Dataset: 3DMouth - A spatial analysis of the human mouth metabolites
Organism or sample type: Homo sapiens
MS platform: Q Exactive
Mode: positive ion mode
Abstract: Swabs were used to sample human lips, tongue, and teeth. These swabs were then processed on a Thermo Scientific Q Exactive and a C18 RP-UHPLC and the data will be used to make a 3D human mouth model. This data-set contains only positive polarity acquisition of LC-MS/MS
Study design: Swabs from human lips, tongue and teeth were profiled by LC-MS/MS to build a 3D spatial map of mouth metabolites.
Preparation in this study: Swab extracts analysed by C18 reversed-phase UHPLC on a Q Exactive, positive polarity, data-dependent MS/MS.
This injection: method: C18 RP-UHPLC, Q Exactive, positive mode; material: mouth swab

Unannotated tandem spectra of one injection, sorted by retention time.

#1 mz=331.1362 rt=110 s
peak_mz: 84.0825 121.0651 133.0757 136.0628 140.0710 141.1029 257.1033 288.1442 303.1478 308.9038 331.1360
RelativeIntensity: 1 1 1 1 1 1 1 1 1 1 100

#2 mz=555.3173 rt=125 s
peak_mz: 79.9079 90.8643 127.0877 136.0777 145.0737 148.9726 154.9568 189.0666 243.9053 277.1605 289.1217 289.1519 290.1548 444.3619
RelativeIntensity: 1 1 1 2 14 1 1 6 1 1 5 100 20 1

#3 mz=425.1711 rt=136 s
peak_mz: 88.0402 129.1037 163.0292 177.0454 189.0448 207.0542 208.0588 221.0720 233.0696 247.0887 251.0797 259.0877 277.0997 278.1021 291.1162 292.1161 303.1158 335.1370 336.1458 379.1638 380.1671 381.1715
RelativeIntensity: 2 2 3 1 3 13 2 5 17 3 17 4 11 2 10 1 2 14 2 100 23 2

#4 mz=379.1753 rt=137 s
peak_mz: 188.0792 207.0557 214.0587 233.0712 336.1456 362.1218 363.1243 379.1764
RelativeIntensity: 3 1 3 1 1 7 2 100

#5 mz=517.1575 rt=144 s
peak_mz: 84.9600 163.0279 185.0116 203.0229 229.0384 247.0484 255.0538 273.0644 301.0593 302.0627 303.0634 319.0697 320.0731
RelativeIntensity: 1 1 1 2 2 1 1 3 100 14 2 36 5

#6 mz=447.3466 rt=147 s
peak_mz: 84.0818 86.0977 89.0610 103.0765 123.0930 133.0874 149.0724 151.0881 155.0720 157.9579 203.0262 229.0403 255.0555 267.8861 273.0675 301.0276 301.0590 302.0685 308.7348 319.0694 320.0789 337.9285
RelativeIntensity: 2 2 6 3 2 3 3 7 3 2 4 2 2 2 2 5 100 10 2 41 3 3

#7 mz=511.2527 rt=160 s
peak_mz: 511.2515
RelativeIntensity: 100

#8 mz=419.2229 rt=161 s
peak_mz: 123.0919 149.0714 155.0711 173.0830 179.1376 217.1090 271.1586 273.0662 419.2259
RelativeIntensity: 6 2 2 1 1 1 1 1 100

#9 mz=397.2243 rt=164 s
peak_mz: 77.0067 87.0453 89.0612 95.0174 99.0452 101.0612 102.0926 103.0757 104.0792 109.0318 117.0921 121.0318 123.0934 133.0873 135.0472 145.0689 147.0471 147.1016 165.0599 179.0763 191.0764 235.1011
RelativeIntensity: 3 3 5 17 1 3 1 100 6 7 1 5 3 2 9 2 19 12 4 3 6 1

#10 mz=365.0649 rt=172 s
peak_mz: 84.9602 87.0444 89.0601 100.9913 102.9707 119.0017 137.0121 145.0169 155.0704 163.0276 164.0310 173.0682 181.0381 182.0417 188.0793 191.0225 192.0259 193.0970 209.0331 210.0368 347.1111 365.0652
RelativeIntensity: 8 2 2 5 1 15 6 8 2 88 5 1 29 1 1 100 6 1 20 1 1 39

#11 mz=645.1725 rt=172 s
peak_mz: 84.9612 86.0979 100.9922 119.0031 137.0140 145.0190 163.0276 164.0330 181.0383 191.0226 192.0266 207.0570 209.0332 233.0728 251.0845 365.0219 365.0652 366.0685 383.0758 384.0865 599.2954 600.3105
RelativeIntensity: 3 3 2 7 3 5 55 3 17 83 6 2 15 2 3 5 100 22 21 4 10 3

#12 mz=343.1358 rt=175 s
peak_mz: 89.0602 90.0645 103.0763 123.0918 124.0967 133.0878 149.0729 150.0756 151.0886 155.0704 166.0994 171.0651 173.0835 177.1145 192.0783 255.1222 343.1361
RelativeIntensity: 3 1 1 6 1 2 4 1 3 1 1 1 1 1 1 1 100

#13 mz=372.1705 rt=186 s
peak_mz: 371.1669 372.1703
RelativeIntensity: 100 52

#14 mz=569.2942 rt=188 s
peak_mz: 129.1038 135.8670 155.0718 242.8035 251.7466 530.8849 569.2942
RelativeIntensity: 1 1 1 1 1 1 100

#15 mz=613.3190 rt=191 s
peak_mz: 612.3289 613.3190
RelativeIntensity: 5 100

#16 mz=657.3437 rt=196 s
peak_mz: 656.3728 657.3455
RelativeIntensity: 1 100

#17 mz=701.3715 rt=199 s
peak_mz: 701.2031 701.3713
RelativeIntensity: 3 100

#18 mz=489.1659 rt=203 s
peak_mz: 87.0446 89.0602 103.0757 133.0859 145.0168 147.1015 149.0708 163.0277 177.1117 181.0382 207.0539 251.0799 252.0835 255.0536 273.0641 274.0675 291.0749 317.0904 361.1165 362.1202 449.2358 489.1647
RelativeIntensity: 2 7 13 4 4 5 2 24 2 7 5 100 10 7 38 4 10 5 33 6 4 85

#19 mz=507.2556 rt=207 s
peak_mz: 506.2550 507.2563
RelativeIntensity: 2 100

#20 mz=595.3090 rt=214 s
peak_mz: 594.3076 595.3091
RelativeIntensity: 2 100

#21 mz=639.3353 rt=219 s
peak_mz: 638.3330 639.3349
RelativeIntensity: 4 100

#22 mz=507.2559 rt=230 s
peak_mz: 507.2562
RelativeIntensity: 100

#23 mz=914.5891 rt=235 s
peak_mz: 87.0445 87.0819 89.0602 103.0757 104.0803 113.0612 117.0912 131.0720 131.1084 133.0860 147.1035 148.1048 161.1196 175.1351 177.1124 191.1275 341.2221 447.3565
RelativeIntensity: 4 1 11 100 6 1 6 1 2 7 41 3 1 1 2 3 1 1

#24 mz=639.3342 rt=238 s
peak_mz: 103.0768 639.3345
RelativeIntensity: 1 100

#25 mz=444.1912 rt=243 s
peak_mz: 83.0497 103.0757 111.0443 142.0731 143.0717 147.0500 151.0782 155.0701 156.0733 161.0656 164.0679 165.0670 173.0732 174.0726 206.0784 206.0969 228.0915 229.0914 257.0866 258.0887 259.0847 275.0970
RelativeIntensity: 1 1 2 8 1 2 2 25 2 1 12 1 8 1 4 1 100 24 15 4 3 2

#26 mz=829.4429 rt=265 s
peak_mz: 83.0497 87.0445 89.0602 101.0600 109.0651 111.0443 127.0754 129.0547 133.0859 137.0596 155.0701 156.0734 173.0807 174.0840 181.0857 199.0963 217.1069 261.1330 305.1590 389.1801 433.2065 477.2326
RelativeIntensity: 7 5 28 3 4 17 5 6 14 8 100 9 34 3 4 6 24 13 3 8 7 5

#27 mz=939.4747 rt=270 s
peak_mz: 92.0267 103.0762 129.0557 155.0705 156.0750 173.0827 188.9358 217.1095 255.8656 424.8690 459.4106 466.9715 616.4623 645.5806 771.9642 939.4761
RelativeIntensity: 1 1 1 6 1 1 1 1 1 1 1 1 1 1 1 100

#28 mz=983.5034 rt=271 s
peak_mz: 155.0716 155.8475 185.0575 599.8018 621.5716 813.2206 896.8817 983.5020
RelativeIntensity: 2 1 1 1 1 1 1 100

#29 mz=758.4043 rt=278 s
peak_mz: 89.0602 111.0443 129.0548 133.0877 137.0615 155.0702 156.0758 173.0808 199.0973 217.1069 218.1138 219.0762 261.1329 281.1134 342.1151 389.1811 433.2064 434.2188 477.2347 713.3116 714.3280 741.3960
RelativeIntensity: 14 17 6 8 5 100 10 43 6 47 5 26 16 8 6 10 28 5 7 13 5 6

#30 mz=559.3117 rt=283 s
peak_mz: 83.0860 85.0765 89.0602 103.0757 111.0919 123.0918 126.1025 128.1185 149.0709 150.0744 155.0701 167.0815 168.0851 173.0807 217.1067 249.1598 315.1446 341.1231 359.1345 360.1381 441.2127 442.2166
RelativeIntensity: 7 2 2 3 4 15 2 4 16 2 4 100 9 2 2 2 6 2 41 10 9 3

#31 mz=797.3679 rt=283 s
peak_mz: 83.0496 111.0443 129.0546 149.0709 155.0701 156.0735 173.0807 174.0838 175.0505 193.0971 213.1021 217.1070 231.1124 241.0971 259.1075 260.1108 303.1337 365.1692 433.2063 475.2067 519.2335 797.3692
RelativeIntensity: 7 21 6 6 100 11 29 5 5 16 6 24 9 6 46 8 11 6 9 7 5 20

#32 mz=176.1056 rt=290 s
peak_mz: 81.0455 82.0531 83.0563 83.0610 86.0241 93.0451 94.0530 95.0608 96.0690 108.0685 119.0494 120.0556 134.0712 135.0792 136.0826 148.0869 149.0232 149.0821 149.0945 153.0893 161.0822 176.1056
RelativeIntensity: 2 59 3 4 2 6 16 27 3 12 2 8 41 89 7 3 32 2 3 6 14 100

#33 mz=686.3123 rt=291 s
peak_mz: 111.0443 129.0545 155.0701 156.0735 173.0808 217.1069 218.1103 219.0762 220.0795 237.0869 261.1329 263.1023 281.1129 325.1389 389.1800 390.1837 391.1470 433.2064 435.1752 477.2321 669.2859 670.2899
RelativeIntensity: 17 6 100 9 44 52 7 77 9 8 22 7 14 10 25 7 6 15 12 9 25 12

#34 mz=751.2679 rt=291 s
peak_mz: 89.0607 103.0768 111.0454 155.0722 173.0834 217.1105 219.0798 251.0811 258.0901 273.0684 361.1187 427.1300 751.2672
RelativeIntensity: 1 2 1 5 2 2 2 2 1 2 3 1 100

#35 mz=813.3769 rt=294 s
peak_mz: 111.0445 111.0933 124.0886 155.0703 156.0762 165.0797 165.1134 167.0953 167.1292 173.0810 193.0996 217.1072 219.0761 231.1170 259.1072 261.1380 377.0956 433.2157 649.3066 650.3195 713.3344 797.3690
RelativeIntensity: 16 9 11 100 8 9 44 12 21 27 7 44 16 8 29 8 11 16 25 8 7 14

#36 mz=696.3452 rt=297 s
peak_mz: 83.0498 83.0861 101.0600 111.0443 127.0754 129.0547 155.0702 156.0735 157.0757 173.0808 174.0842 199.0963 217.1069 218.1104 261.1328 389.1808 433.2070 605.2802 606.2832 649.3060 650.3094 651.3116
RelativeIntensity: 5 2 2 14 4 3 100 12 2 25 3 3 34 5 3 5 4 6 2 63 27 6

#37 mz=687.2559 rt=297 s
peak_mz: 83.0497 83.0608 85.0766 101.0600 110.0603 111.0443 127.0759 129.0548 155.0702 156.0737 171.0646 173.0808 194.0811 217.1069 256.1180 300.1437 344.1305 389.1800 605.2806 606.2816 644.2908 687.2622
RelativeIntensity: 2 1 5 1 1 5 1 1 31 2 1 10 2 10 1 2 1 1 5 2 1 100

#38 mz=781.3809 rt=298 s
peak_mz: 83.0497 89.0602 101.0600 111.0443 113.0599 127.0754 129.0547 133.0860 137.0597 155.0702 156.0735 173.0808 174.0841 199.0964 217.1069 218.1102 261.1331 389.1802 433.2066 605.2803 649.3058 781.3850
RelativeIntensity: 7 7 2 15 2 4 6 3 4 100 9 30 3 4 27 3 7 5 6 2 3 3

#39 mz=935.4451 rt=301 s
peak_mz: 155.0725 935.4448
RelativeIntensity: 1 100

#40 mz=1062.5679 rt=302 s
peak_mz: 83.0497 87.0447 89.0602 109.0651 111.0443 127.0755 129.0547 133.0860 137.0598 155.0702 156.0735 173.0808 181.0858 199.0965 217.1070 218.1104 261.1331 305.1592 389.1806 433.2066 477.2330 693.3321
RelativeIntensity: 6 3 22 4 17 4 4 11 9 100 9 38 5 8 31 3 14 3 7 9 5 4

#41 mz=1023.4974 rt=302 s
peak_mz: 155.0724 807.4196 1023.4979
RelativeIntensity: 2 1 100

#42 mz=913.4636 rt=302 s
peak_mz: 83.0497 89.0602 101.0601 109.0651 111.0443 127.0755 129.0547 133.0860 137.0597 155.0702 156.0736 173.0808 174.0844 181.0857 199.0965 217.1069 218.1104 261.1330 305.1594 389.1803 433.2067 649.3061
RelativeIntensity: 7 17 3 3 17 5 5 7 6 100 9 34 3 3 5 30 3 11 3 8 7 3

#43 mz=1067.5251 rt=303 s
peak_mz: 89.0606 155.0722 937.0192 1067.5229
RelativeIntensity: 1 2 1 100

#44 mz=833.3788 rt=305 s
peak_mz: 83.0497 101.0601 111.0443 123.0807 127.0755 129.0547 147.0652 155.0702 156.0736 173.0809 174.0842 175.0751 185.0806 199.0963 217.1069 218.1107 229.1067 261.1328 389.1802 433.2067 649.3062 833.3774
RelativeIntensity: 10 7 44 4 4 17 5 100 10 41 4 5 3 4 38 4 14 3 8 11 4 52

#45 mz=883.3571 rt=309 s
peak_mz: 111.0451 155.0724 173.0833 217.1100 219.0796 433.2115 473.2057 475.2180 543.2480 561.2615 647.2521 709.3306 717.2951 735.2943 883.3574
RelativeIntensity: 1 6 2 2 1 1 1 1 1 2 1 2 1 2 100

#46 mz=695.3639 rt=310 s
peak_mz: 83.0497 83.0870 89.0603 103.0769 111.0457 127.0770 129.0563 155.0702 156.0758 157.0776 173.0833 174.0847 199.0995 217.1070 218.1101 261.1342 389.1792 433.2068 605.2786 649.3058 650.3083 651.3263
RelativeIntensity: 7 3 4 3 15 3 5 100 17 3 30 5 4 32 6 4 5 5 4 41 12 3

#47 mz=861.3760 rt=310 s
peak_mz: 107.0706 111.0443 149.0709 155.0702 156.0735 173.0808 175.0866 193.0971 217.1069 219.0762 231.1125 241.0967 259.1075 261.1333 281.1131 303.1334 347.1599 365.1703 366.1738 433.2064 581.2703 861.3748
RelativeIntensity: 7 24 34 100 9 29 9 30 37 43 7 8 34 8 7 8 6 32 7 16 9 10

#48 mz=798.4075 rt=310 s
peak_mz: 83.0497 89.0612 111.0443 129.0547 137.0597 151.0998 155.0702 156.0735 173.0808 199.0994 217.1069 218.1104 261.1331 389.1804 433.2066 434.2107 477.2347 605.2933 649.3063 650.3112 693.3318 694.3339
RelativeIntensity: 6 4 15 4 6 3 100 10 35 4 31 4 14 7 17 5 6 3 10 6 19 8

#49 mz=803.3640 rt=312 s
peak_mz: 89.0611 103.0767 110.0716 111.0454 112.0883 133.0873 155.0704 155.1313 156.0765 156.1505 173.0832 217.1104 219.0787 327.1460 450.1709 499.2245 543.2515 615.2745 716.3274 759.3547 760.3574 803.3660
RelativeIntensity: 2 2 4 2 1 1 7 2 1 1 2 2 1 1 1 1 2 2 1 2 1 100

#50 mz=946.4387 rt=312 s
peak_mz: 83.0497 107.0705 111.0443 129.0546 155.0702 156.0735 173.0808 217.1068 218.1102 219.0762 220.0795 261.1330 263.1024 281.1128 325.1389 389.1802 433.2063 434.2096 435.1745 649.3059 929.4106 930.4158
RelativeIntensity: 6 4 17 5 100 9 30 41 4 45 5 10 4 7 5 7 21 5 6 10 8 5

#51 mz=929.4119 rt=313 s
peak_mz: 83.0496 107.0705 111.0443 127.0754 129.0547 155.0701 156.0734 173.0807 199.0962 217.1068 218.1100 219.0762 220.0794 261.1328 263.1024 281.1126 325.1388 389.1801 433.2064 434.2095 435.1738 649.3055
RelativeIntensity: 6 4 17 4 5 100 8 30 4 38 4 41 5 8 4 6 5 6 16 4 5 7

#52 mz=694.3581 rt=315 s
peak_mz: 83.0497 89.0602 103.0769 111.0443 127.0756 129.0549 133.0876 149.0730 155.0702 156.0759 173.0808 174.0865 199.0969 217.1070 219.0797 261.1338 389.1812 433.2073 605.2797 649.3065 650.3118 694.3579
RelativeIntensity: 6 4 3 16 5 6 3 3 100 11 30 3 4 32 3 6 5 6 5 29 5 7

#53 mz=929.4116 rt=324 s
peak_mz: 83.0496 107.0705 111.0443 127.0754 129.0546 155.0701 156.0734 173.0808 217.1068 218.1102 219.0762 220.0794 261.1328 263.1023 281.1127 325.1389 389.1800 433.2064 434.2097 435.1744 649.3057 929.4115
RelativeIntensity: 6 4 19 4 4 100 9 29 39 4 46 6 8 4 7 7 6 19 4 6 8 4

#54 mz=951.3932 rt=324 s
peak_mz: 155.0724 473.2069 543.2422 689.3160 759.3425 777.3474 907.4039 908.4048 951.3932
RelativeIntensity: 1 1 1 1 1 1 2 1 100

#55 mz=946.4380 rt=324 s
peak_mz: 83.0496 107.0705 111.0443 155.0701 156.0734 173.0808 217.1069 218.1103 219.0762 220.0795 261.1328 263.1024 281.1127 325.1389 389.1802 433.2064 434.2098 435.1738 484.1830 649.3057 650.3090 929.4117
RelativeIntensity: 5 5 17 100 9 31 43 4 48 6 10 4 9 8 7 21 5 6 6 10 4 6

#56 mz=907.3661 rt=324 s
peak_mz: 155.0702 173.0830 217.1094 473.2048 499.2179 715.3267 819.3670 863.3751 864.3799 907.3668
RelativeIntensity: 3 1 1 1 1 1 1 4 3 100

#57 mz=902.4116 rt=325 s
peak_mz: 83.0505 111.0443 155.0701 156.0735 173.0808 217.1068 218.1104 219.0762 220.0796 237.0870 261.1330 263.1025 281.1126 325.1388 389.1801 433.2067 434.2096 435.1751 477.2334 605.2799 885.3862 886.3866
RelativeIntensity: 5 14 100 8 33 43 5 47 5 4 12 4 7 8 15 17 4 8 4 9 13 8

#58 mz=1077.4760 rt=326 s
peak_mz: 83.0497 111.0443 129.0563 149.0709 155.0702 156.0736 173.0808 175.0504 175.0869 193.0971 213.1022 217.1069 219.0762 231.1128 241.0970 259.1074 261.1333 303.1333 323.1136 365.1704 433.2060 581.2701
RelativeIntensity: 6 21 6 33 100 7 28 7 9 26 10 32 34 5 6 32 7 6 7 21 14 7

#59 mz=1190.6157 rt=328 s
peak_mz: 83.0497 89.0602 101.0602 109.0651 111.0443 127.0755 129.0547 133.0860 137.0597 155.0702 156.0735 173.0808 174.0842 181.0857 199.0964 217.1069 218.1102 261.1331 389.1802 433.2064 477.2324 649.3064
RelativeIntensity: 7 12 3 3 16 5 5 6 6 100 8 33 3 4 6 28 3 10 7 8 3 3

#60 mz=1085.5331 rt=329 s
peak_mz: 83.0497 89.0602 101.0601 109.0650 111.0443 127.0755 129.0547 133.0859 137.0596 155.0702 156.0735 173.0808 174.0841 181.0857 199.0964 217.1069 218.1103 261.1329 389.1801 433.2065 477.2323 649.3066
RelativeIntensity: 8 10 3 3 17 4 6 5 5 100 9 32 3 3 5 29 3 8 7 8 3 3

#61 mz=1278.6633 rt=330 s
peak_mz: 83.0498 87.0446 89.0602 109.0652 111.0444 127.0755 129.0548 133.0860 137.0598 155.0703 156.0758 173.0809 174.0867 181.0859 199.0964 217.1070 218.1102 261.1331 389.1803 433.2068 477.2334 649.3051
RelativeIntensity: 7 3 16 3 17 5 6 9 7 100 7 32 3 5 6 28 3 11 7 9 4 3

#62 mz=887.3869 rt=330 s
peak_mz: 155.0721 887.3876
RelativeIntensity: 1 100

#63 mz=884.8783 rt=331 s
peak_mz: 83.0497 111.0443 127.0754 155.0702 156.0735 157.0752 173.0807 174.0842 217.1068 218.1103 219.1122 251.0799 273.0641 361.1165 430.1666 434.2093 452.1799 452.6815 453.1828 823.3850 867.4111 868.4144
RelativeIntensity: 7 16 4 100 30 8 19 7 20 8 4 11 8 6 7 4 85 46 16 4 29 11
